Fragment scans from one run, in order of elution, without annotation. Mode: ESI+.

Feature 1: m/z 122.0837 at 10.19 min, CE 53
(75.0759, 100.0) / (122.0848, 14.7)

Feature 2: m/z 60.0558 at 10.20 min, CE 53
(60.0561, 100.0) / (60.0812, 2.7)

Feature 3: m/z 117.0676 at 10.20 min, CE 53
(58.0656, 22.8) / (59.0734, 10.6) / (70.0654, 27.9) / (71.0687, 100.0)

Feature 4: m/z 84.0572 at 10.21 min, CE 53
(54.3364, 15.3) / (56.0500, 100.0) / (56.1419, 15.3)

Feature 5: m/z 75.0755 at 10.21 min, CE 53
(73.0603, 1.5) / (75.0759, 100.0)

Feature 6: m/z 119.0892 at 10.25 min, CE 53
(74.0725, 100.0) / (74.0787, 19.3) / (75.0759, 98.0)

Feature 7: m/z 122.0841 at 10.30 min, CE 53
(75.0759, 100.0) / (122.0848, 14.7)

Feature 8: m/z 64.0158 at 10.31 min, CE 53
(51.7846, 83.5) / (52.7109, 80.8) / (60.1382, 85.8) / (60.8072, 100.0)

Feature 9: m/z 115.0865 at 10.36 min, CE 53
(70.0654, 100.0)

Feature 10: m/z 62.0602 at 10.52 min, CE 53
(57.9274, 0.6) / (62.0605, 100.0)

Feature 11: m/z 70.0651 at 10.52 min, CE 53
(68.0497, 1.8) / (70.0654, 100.0)

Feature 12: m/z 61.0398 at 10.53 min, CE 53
(61.0401, 100.0) / (61.0531, 14.7) / (61.0594, 14.9) / (61.0846, 2.9)

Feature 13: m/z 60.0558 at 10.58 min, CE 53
(60.0561, 100.0) / (60.0812, 8.0)

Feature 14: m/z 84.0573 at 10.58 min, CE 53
(56.0498, 100.0) / (81.9016, 41.7)

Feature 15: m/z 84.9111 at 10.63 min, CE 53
(84.9115, 100.0)

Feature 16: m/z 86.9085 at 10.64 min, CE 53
(86.9089, 100.0)

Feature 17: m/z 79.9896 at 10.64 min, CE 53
(51.7205, 98.2) / (52.0711, 93.8) / (74.5166, 100.0)

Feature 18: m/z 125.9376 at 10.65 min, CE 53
(84.9115, 100.0)

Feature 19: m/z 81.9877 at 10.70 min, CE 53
(54.9080, 69.6) / (55.0376, 100.0) / (57.3264, 63.3) / (63.3732, 66.5) / (73.9818, 64.2)

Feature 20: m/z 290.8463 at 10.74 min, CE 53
(122.9249, 100.0) / (206.8867, 24.5)

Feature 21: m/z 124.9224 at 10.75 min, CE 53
(84.0815, 95.5) / (106.8922, 100.0) / (121.8633, 99.8)

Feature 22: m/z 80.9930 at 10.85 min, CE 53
(53.9980, 13.0) / (54.0344, 100.0)

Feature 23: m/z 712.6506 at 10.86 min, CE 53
(91.9519, 13.1) / (94.0644, 7.6) / (122.9249, 100.0) / (124.9231, 20.5) / (305.8084, 9.1) / (458.7716, 21.2) / (460.7682, 29.9) / (513.0857, 8.7) / (542.7276, 11.7) / (544.7313, 23.5)

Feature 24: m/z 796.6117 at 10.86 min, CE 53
(122.9248, 100.0) / (124.9230, 32.3) / (142.8742, 10.8) / (270.1743, 10.9) / (292.2738, 9.3) / (380.1303, 10.0) / (458.7726, 12.2) / (542.7356, 12.8) / (544.7281, 35.5) / (699.6072, 10.1)

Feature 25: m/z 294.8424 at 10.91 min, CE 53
(57.2296, 71.9) / (60.5558, 66.8) / (69.7305, 71.8) / (90.4367, 73.2) / (102.2521, 75.8) / (116.8419, 100.0) / (117.6704, 78.8) / (165.6459, 77.3) / (170.9174, 77.5) / (292.3170, 70.6)

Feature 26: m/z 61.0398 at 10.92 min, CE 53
(54.9386, 2.7) / (61.0401, 100.0)

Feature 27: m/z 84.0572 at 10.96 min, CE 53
(55.0548, 17.5) / (56.0501, 100.0) / (62.9167, 15.5)

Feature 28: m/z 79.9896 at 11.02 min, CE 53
(52.8622, 83.9) / (54.0343, 100.0) / (57.0384, 87.4) / (74.0832, 79.7)

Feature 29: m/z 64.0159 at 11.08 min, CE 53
(52.9023, 50.8) / (64.0185, 100.0)

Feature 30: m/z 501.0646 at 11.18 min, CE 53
(108.0117, 19.3) / (126.0223, 100.0) / (251.0378, 14.6) / (376.0538, 11.0)

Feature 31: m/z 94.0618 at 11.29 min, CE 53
(52.0188, 62.2) / (54.0343, 59.5) / (86.1191, 58.3) / (94.0621, 100.0)

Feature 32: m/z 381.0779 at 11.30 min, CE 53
(154.9046, 8.2) / (231.8223, 9.6) / (347.8972, 7.9) / (381.0800, 100.0)

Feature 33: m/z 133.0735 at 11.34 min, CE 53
(88.0589, 4.8) / (90.0553, 54.5) / (91.0585, 100.0) / (115.0704, 3.4)

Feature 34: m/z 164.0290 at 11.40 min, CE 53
(62.9821, 100.0) / (120.0036, 43.8) / (123.0862, 3.5) / (164.0298, 29.8)

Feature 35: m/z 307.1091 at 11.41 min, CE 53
(62.9821, 9.9) / (86.9932, 18.0) / (134.0192, 68.0) / (136.0483, 4.7) / (158.0307, 10.8) / (176.0412, 100.0) / (307.1110, 4.2)

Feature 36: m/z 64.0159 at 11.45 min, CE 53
(51.9292, 100.0) / (53.0622, 97.1) / (53.1478, 85.0) / (54.9955, 93.2)

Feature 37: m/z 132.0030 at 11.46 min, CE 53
(87.0555, 4.9) / (90.0553, 100.0)

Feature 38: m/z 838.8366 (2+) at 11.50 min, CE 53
(158.9646, 78.0) / (226.9520, 53.6) / (362.9275, 5.7) / (430.9142, 15.4) / (498.9023, 7.9) / (566.8903, 35.2) / (634.8782, 19.2) / (702.8656, 100.0) / (770.8538, 32.5) / (838.8398, 27.2)

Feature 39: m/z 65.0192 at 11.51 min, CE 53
(52.8593, 100.0) / (55.5914, 98.6)

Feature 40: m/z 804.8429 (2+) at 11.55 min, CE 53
(158.9646, 78.1) / (226.9521, 100.0) / (430.9155, 22.9) / (702.8633, 23.4) / (770.8534, 27.6) / (838.8406, 18.9) / (906.8304, 27.0) / (974.8198, 21.6) / (1042.8057, 22.1) / (1110.7888, 29.1)

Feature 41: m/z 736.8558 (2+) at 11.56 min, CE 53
(158.9646, 100.0) / (226.9521, 99.2) / (430.9131, 25.5) / (566.8885, 18.8) / (634.8760, 18.3) / (702.8699, 18.6) / (770.8549, 21.0) / (838.8427, 23.3) / (906.8281, 18.7) / (974.8189, 21.2)

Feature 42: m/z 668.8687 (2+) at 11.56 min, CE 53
(158.9646, 100.0) / (226.9520, 94.1) / (362.9255, 18.6) / (430.9134, 35.0) / (566.8844, 19.2) / (634.8766, 15.7) / (702.8676, 26.5) / (770.8606, 27.2) / (838.8411, 23.7) / (974.8069, 18.5)

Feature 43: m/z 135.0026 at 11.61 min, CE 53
(66.8302, 41.3) / (83.7508, 36.7) / (85.8655, 35.5) / (91.9480, 80.2) / (91.9535, 100.0) / (95.2603, 39.0) / (99.2048, 43.7) / (111.4606, 48.0)

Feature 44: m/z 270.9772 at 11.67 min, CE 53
(57.9562, 6.7) / (91.9499, 9.1) / (135.0033, 100.0) / (170.0095, 7.3) / (187.8967, 8.6) / (198.1536, 6.9)

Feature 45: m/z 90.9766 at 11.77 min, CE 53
(50.7947, 27.4) / (54.3080, 26.5) / (57.0683, 25.2) / (59.6768, 29.4) / (61.8519, 34.0) / (62.9823, 100.0) / (75.2425, 32.8)

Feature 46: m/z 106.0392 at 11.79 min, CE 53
(64.0162, 100.0) / (65.0196, 76.4) / (85.0087, 24.2) / (94.0547, 25.9) / (95.8692, 23.1)

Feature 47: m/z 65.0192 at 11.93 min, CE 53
(55.9268, 100.0)

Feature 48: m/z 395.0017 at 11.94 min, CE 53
(62.9821, 6.6) / (173.0303, 9.5) / (191.0409, 100.0) / (259.0289, 3.9) / (327.0158, 33.7)

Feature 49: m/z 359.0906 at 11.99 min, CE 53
(62.9822, 5.7) / (173.0303, 11.6) / (191.0409, 100.0) / (359.0923, 49.4)

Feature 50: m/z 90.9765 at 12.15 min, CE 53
(65.2112, 94.1) / (69.3482, 100.0) / (75.0984, 88.7)

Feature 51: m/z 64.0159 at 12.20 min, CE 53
(50.1094, 72.8) / (59.1567, 91.1) / (59.9956, 85.9) / (64.0186, 100.0)

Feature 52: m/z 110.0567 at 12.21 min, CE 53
(63.0485, 100.0) / (92.0468, 11.8)

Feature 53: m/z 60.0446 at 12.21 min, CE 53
(60.0449, 100.0) / (60.0561, 47.7) / (60.0812, 7.6)

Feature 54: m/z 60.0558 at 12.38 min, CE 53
(60.0449, 12.6) / (60.0561, 100.0) / (60.0812, 14.7)

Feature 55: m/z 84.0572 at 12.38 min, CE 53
(56.0500, 100.0)

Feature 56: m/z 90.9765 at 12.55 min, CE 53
(50.0155, 74.5) / (52.9143, 67.3) / (54.8930, 63.5) / (58.0172, 68.8) / (60.9645, 88.8) / (61.0252, 63.5) / (80.9496, 68.5) / (81.0992, 100.0) / (84.0556, 75.6) / (85.9080, 78.2)

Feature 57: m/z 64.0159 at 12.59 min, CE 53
(50.4167, 66.9) / (51.8185, 68.2) / (61.2626, 92.8) / (64.0184, 100.0)

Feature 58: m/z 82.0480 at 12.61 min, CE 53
(60.7026, 100.0)

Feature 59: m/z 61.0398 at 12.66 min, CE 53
(50.1248, 1.2) / (50.8305, 1.2) / (54.4780, 1.2) / (54.7237, 1.3) / (61.0401, 100.0)

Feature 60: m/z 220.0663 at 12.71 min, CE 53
(62.9831, 29.9) / (72.0013, 35.3) / (115.0545, 45.1) / (125.0156, 38.0) / (128.0623, 49.8) / (171.8147, 35.9) / (177.0618, 48.3) / (210.1917, 39.0) / (217.8241, 35.1) / (220.0678, 100.0)

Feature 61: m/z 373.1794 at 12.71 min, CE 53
(54.8585, 36.6) / (55.1777, 37.0) / (60.3889, 33.2) / (66.7669, 34.1) / (88.3227, 44.6) / (95.7063, 39.1) / (132.9903, 42.0) / (135.2409, 39.8) / (140.6096, 37.8) / (198.0855, 100.0)

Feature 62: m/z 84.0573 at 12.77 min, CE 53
(50.7124, 17.0) / (52.5488, 20.8) / (56.0499, 100.0) / (78.3160, 20.1)

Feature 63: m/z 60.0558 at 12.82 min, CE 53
(60.0561, 100.0) / (60.0812, 14.1)

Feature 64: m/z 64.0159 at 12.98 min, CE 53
(53.7161, 78.3) / (59.3229, 100.0)

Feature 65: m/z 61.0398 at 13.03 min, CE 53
(50.4950, 1.7) / (53.2520, 1.4) / (55.9880, 1.4) / (57.1658, 1.3) / (57.3741, 1.4) / (61.0401, 100.0)

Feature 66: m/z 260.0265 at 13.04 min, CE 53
(78.0589, 56.5) / (83.0210, 48.3) / (184.8134, 55.1) / (198.9750, 76.8) / (260.0286, 100.0)

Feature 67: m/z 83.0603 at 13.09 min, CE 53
(56.0500, 100.0)

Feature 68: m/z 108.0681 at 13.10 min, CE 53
(51.7778, 64.3) / (52.6017, 62.2) / (53.7302, 63.3) / (53.9811, 62.6) / (54.2378, 62.0) / (59.7895, 83.8) / (79.8560, 72.2) / (93.4806, 100.0) / (103.5223, 87.4)

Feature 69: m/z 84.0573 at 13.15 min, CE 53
(56.0500, 100.0) / (59.9250, 18.1)

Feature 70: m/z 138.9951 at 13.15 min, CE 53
(72.9377, 49.8) / (73.8988, 48.0) / (82.9961, 37.3) / (92.1103, 100.0) / (106.9825, 42.9)

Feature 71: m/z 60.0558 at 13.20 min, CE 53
(60.0561, 100.0) / (60.0812, 14.1)

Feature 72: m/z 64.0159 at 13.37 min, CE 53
(52.5689, 49.7) / (52.6297, 50.4) / (54.7735, 50.1) / (54.8293, 49.0) / (56.6406, 49.2) / (58.1177, 50.7) / (58.3533, 47.9) / (59.2286, 53.6) / (59.6949, 48.9) / (64.0184, 100.0)

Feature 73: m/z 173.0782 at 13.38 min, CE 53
(86.0967, 100.0) / (88.1198, 10.7) / (132.1030, 12.4) / (162.6752, 10.9)

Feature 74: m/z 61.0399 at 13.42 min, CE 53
(53.3819, 1.5) / (56.7276, 1.8) / (61.0401, 100.0)

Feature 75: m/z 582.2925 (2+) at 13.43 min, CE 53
(84.0811, 100.0) / (86.0967, 52.0) / (91.9505, 18.4) / (275.7869, 17.4) / (544.2675, 18.3) / (553.2000, 19.4) / (582.2944, 51.0) / (887.3152, 16.9) / (986.1893, 18.8) / (1129.5221, 17.8)

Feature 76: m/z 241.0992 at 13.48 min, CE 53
(127.0125, 98.5) / (128.0160, 100.0) / (129.0664, 17.5) / (155.8131, 16.0) / (241.1000, 56.7)

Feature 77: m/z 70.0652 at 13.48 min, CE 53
(56.2495, 1.3) / (62.0317, 1.5) / (68.0499, 1.9) / (70.0655, 100.0)

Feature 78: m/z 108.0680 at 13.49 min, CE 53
(65.2628, 82.5) / (75.8567, 79.4) / (80.4277, 94.9) / (98.6155, 100.0)

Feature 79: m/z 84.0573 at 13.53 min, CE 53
(56.0499, 100.0) / (57.0702, 26.5) / (74.0968, 36.0)

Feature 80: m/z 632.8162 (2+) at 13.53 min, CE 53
(123.9367, 31.4) / (129.1031, 67.0) / (130.0868, 72.6) / (282.9642, 31.6) / (284.9831, 33.9) / (516.6219, 34.0) / (588.7934, 43.0) / (632.8192, 100.0) / (730.4321, 31.2) / (777.6769, 35.2)

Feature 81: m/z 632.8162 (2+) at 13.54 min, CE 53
(112.0759, 47.5) / (121.0762, 26.8) / (129.1025, 42.7) / (130.0869, 33.9) / (151.0681, 25.8) / (215.5097, 26.7) / (234.1387, 28.8) / (282.6271, 30.9) / (629.0320, 30.4) / (632.8143, 100.0)

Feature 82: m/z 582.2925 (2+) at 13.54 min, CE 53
(84.0810, 100.0) / (85.0839, 16.8) / (86.0968, 55.7) / (112.0490, 15.3) / (280.3528, 15.9) / (392.7831, 16.6) / (550.1016, 16.8) / (582.2935, 25.1) / (713.0562, 18.6) / (953.6430, 18.4)

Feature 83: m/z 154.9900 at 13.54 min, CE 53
(50.8273, 69.3) / (51.4546, 72.7) / (61.9220, 88.3) / (89.9268, 93.8) / (116.5152, 100.0) / (142.7341, 95.9)

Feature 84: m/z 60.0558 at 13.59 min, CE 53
(60.0561, 100.0) / (60.0812, 16.8)

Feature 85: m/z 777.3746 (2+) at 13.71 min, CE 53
(120.0808, 39.6) / (154.7516, 9.4) / (164.4584, 10.1) / (175.1185, 13.9) / (409.7604, 14.4) / (558.9344, 14.3) / (731.1430, 14.0) / (777.3765, 100.0)

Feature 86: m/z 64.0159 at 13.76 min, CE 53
(60.6892, 60.9) / (64.0185, 100.0)

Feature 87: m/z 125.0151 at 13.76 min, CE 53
(69.0452, 50.4) / (91.9489, 45.0) / (125.0160, 100.0)

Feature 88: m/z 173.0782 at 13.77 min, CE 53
(86.0967, 100.0) / (91.9531, 12.8) / (132.1016, 19.0) / (156.9707, 13.2)

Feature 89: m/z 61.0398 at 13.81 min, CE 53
(61.0401, 100.0) / (61.0845, 2.1)

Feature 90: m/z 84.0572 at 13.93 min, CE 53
(56.0501, 100.0)

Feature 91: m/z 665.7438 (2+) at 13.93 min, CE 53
(91.9479, 12.3) / (104.1074, 81.7) / (221.0193, 100.0) / (280.0934, 14.3) / (336.6537, 8.9) / (427.3132, 9.9) / (537.1962, 54.6) / (794.3003, 64.9) / (795.2935, 13.2) / (1220.2988, 10.3)

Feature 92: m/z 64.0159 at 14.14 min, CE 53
(50.1190, 100.0) / (50.4140, 86.3)

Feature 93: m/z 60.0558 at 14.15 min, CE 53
(60.0449, 13.9) / (60.0561, 100.0) / (60.0812, 20.0)

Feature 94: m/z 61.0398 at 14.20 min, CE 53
(61.0401, 100.0) / (61.0845, 2.0)

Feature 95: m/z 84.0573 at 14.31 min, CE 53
(56.0499, 100.0) / (56.4560, 21.0) / (62.4057, 17.5) / (63.6068, 18.3) / (71.6438, 18.4) / (75.5211, 19.2) / (78.8016, 21.6)

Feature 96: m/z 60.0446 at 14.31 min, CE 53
(60.0449, 12.6) / (60.0561, 100.0) / (60.0812, 18.1)

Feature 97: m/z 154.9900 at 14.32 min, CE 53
(66.8867, 52.1) / (91.9487, 100.0) / (91.9533, 81.3) / (114.0665, 85.5) / (114.0918, 64.6) / (121.1104, 62.4)

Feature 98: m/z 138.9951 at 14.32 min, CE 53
(52.2235, 54.0) / (64.9406, 66.9) / (69.9545, 64.3) / (82.6161, 70.7) / (89.4375, 63.6) / (92.1104, 100.0) / (125.5140, 61.5)

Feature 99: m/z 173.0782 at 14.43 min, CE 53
(50.6508, 7.1) / (62.7645, 9.0) / (69.0703, 13.7) / (69.2764, 8.8) / (86.0967, 100.0) / (100.2636, 10.3) / (173.0795, 13.2)

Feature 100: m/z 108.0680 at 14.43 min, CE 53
(50.7449, 68.1) / (51.9018, 79.3) / (55.1889, 77.1) / (56.8302, 71.3) / (61.0924, 87.5) / (63.1198, 78.3) / (67.1597, 78.1) / (75.2016, 88.0) / (75.7289, 76.5) / (96.5338, 100.0)

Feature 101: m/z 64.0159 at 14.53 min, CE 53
(55.2103, 98.5) / (59.0067, 100.0) / (60.2396, 84.7) / (64.0187, 89.1)

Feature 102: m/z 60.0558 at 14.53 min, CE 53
(60.0561, 100.0) / (60.0813, 16.6)

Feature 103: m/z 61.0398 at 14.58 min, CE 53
(53.7127, 1.2) / (55.0450, 1.2) / (61.0401, 100.0)

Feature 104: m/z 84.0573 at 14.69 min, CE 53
(55.5847, 20.7) / (56.0500, 100.0) / (63.6110, 23.5) / (78.3909, 23.1)

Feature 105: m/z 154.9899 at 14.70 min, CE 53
(60.9003, 47.5) / (71.8908, 53.2) / (72.9375, 100.0) / (100.0566, 55.3) / (112.1418, 54.2) / (114.0668, 75.5) / (114.0921, 72.7)

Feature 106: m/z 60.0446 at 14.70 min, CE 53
(60.0449, 12.7) / (60.0561, 100.0) / (60.0813, 18.6)

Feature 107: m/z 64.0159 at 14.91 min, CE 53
(60.1683, 100.0)

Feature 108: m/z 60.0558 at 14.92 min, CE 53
(60.0448, 13.8) / (60.0561, 100.0) / (60.0812, 20.9)

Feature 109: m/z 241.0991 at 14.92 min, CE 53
(85.9365, 15.1) / (90.0425, 18.4) / (127.0127, 79.9) / (128.0160, 100.0) / (167.1090, 20.5) / (175.7856, 16.6) / (223.0911, 28.5) / (241.1004, 51.7)

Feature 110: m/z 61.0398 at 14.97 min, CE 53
(61.0401, 100.0) / (61.0845, 2.7)

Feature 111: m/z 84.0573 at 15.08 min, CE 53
(54.6217, 23.3) / (56.0500, 100.0)

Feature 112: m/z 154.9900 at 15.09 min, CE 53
(50.4174, 76.3) / (50.8627, 70.0) / (51.5692, 76.0) / (59.1222, 79.5) / (75.6619, 93.8) / (135.9835, 100.0) / (149.0944, 98.4)

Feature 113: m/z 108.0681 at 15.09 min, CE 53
(50.9888, 100.0) / (52.9575, 86.5) / (61.0126, 96.9) / (79.1099, 87.2)

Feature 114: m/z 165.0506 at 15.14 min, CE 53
(50.8679, 31.2) / (52.1053, 32.5) / (60.6251, 32.3) / (69.4628, 33.7) / (74.8478, 38.5) / (90.3455, 42.0) / (101.0254, 60.4) / (104.8117, 37.7) / (119.0195, 100.0) / (128.0628, 43.2)

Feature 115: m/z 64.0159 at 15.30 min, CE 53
(56.9715, 60.4) / (60.2534, 80.0) / (60.4471, 71.6) / (64.0184, 100.0)

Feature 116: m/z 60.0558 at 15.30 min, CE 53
(60.0561, 100.0) / (60.0812, 18.9)

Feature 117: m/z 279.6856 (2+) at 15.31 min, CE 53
(58.0656, 100.0) / (70.0653, 63.7) / (84.0811, 52.9) / (91.9499, 20.9) / (125.0158, 45.9) / (164.5825, 17.2) / (228.2533, 17.2) / (279.6873, 67.0) / (298.4219, 17.9) / (324.3843, 17.3)

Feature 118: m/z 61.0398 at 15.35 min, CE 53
(53.9762, 1.3) / (54.7100, 1.1) / (55.4877, 1.1) / (61.0401, 100.0)

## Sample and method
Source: Rattus norvegicus
MS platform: Thermo Q Exactive Orbitrap
Material: serum
Treatment: vehicle (saline)
Time: 3 weeks treatment
Health: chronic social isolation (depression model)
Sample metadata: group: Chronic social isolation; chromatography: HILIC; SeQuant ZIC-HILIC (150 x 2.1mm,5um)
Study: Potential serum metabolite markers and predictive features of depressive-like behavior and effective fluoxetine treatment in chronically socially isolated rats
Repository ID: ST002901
